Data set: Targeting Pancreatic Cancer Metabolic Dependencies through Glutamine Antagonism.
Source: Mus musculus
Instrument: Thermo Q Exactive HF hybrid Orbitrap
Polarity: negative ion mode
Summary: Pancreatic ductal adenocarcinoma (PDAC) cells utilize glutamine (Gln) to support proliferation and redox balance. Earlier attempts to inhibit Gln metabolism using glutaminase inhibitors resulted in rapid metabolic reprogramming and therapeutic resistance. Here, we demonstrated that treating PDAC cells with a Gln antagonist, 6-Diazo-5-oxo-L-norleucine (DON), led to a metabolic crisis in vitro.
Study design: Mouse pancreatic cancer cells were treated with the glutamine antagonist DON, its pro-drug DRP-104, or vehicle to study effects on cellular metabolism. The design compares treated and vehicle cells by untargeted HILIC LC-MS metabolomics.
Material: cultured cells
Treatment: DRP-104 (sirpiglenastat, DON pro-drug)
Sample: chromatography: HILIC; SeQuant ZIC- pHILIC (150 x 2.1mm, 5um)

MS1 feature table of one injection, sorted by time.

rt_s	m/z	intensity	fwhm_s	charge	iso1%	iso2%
954	205.0342	3.2e4	23	-	-	-
954	179.0550	3.2e4	46	-	-	-
954	174.9873	3.0e4	31	-	-	-
956	294.8793	6.2e4	77	-	-	-
957	272.0878	3.6e4	24	-	-	-
957	96.9515	3.5e4	11	-	-	-
957	256.8946	2.7e4	204	-	-	-
958	216.9275	8.4e4	75	-	-	-
958	91.0367	4.3e4	20	-	-	-
960	190.9718	1.0e5	8	1	6	-
960	78.9455	3.9e4	19	-	-	-
960	127.9833	2.6e4	10	-	-	-
961	198.9168	7.7e4	56	-	-	-
961	87.0075	5.6e4	89	-	-	-
961	121.8673	2.6e4	9	-	-	-
962	354.0423	4.2e4	19	-	-	-
962	77.9927	2.7e4	9	-	-	-
964	158.9430	7.0e4	54	-	-	-
965	190.9705	1.1e5	20	-	-	-
965	482.9594	4.0e4	43	-	-	-
966	294.9924	5.6e4	55	-	-	-
966	121.8264	2.8e4	11	-	-	-
968	191.0679	8.4e4	19	-	-	-
968	638.0282	3.1e4	24	-	-	-
968	77.9717	2.8e4	11	-	-	-
970	94.9960	9.0e4	27	-	-	-
970	96.9854	5.1e4	9	-	-	-
970	78.9704	4.2e4	32	-	-	-
970	91.0363	3.9e4	15	-	-	-
972	276.8942	3.8e4	76	-	-	-
972	286.0121	2.9e4	188	-	-	-
972	77.9939	2.8e4	11	-	-	-
973	472.9749	9.3e4	52	-	-	-
973	308.0564	6.2e4	114	-	-	-
973	173.0083	6.1e4	36	-	-	-
973	330.9005	5.0e4	77	-	-	-
973	260.8913	3.4e4	195	-	-	-
973	121.8696	2.9e4	13	-	-	-
973	238.9092	2.7e4	66	-	-	-
974	191.0678	1.0e5	9	1	6	-
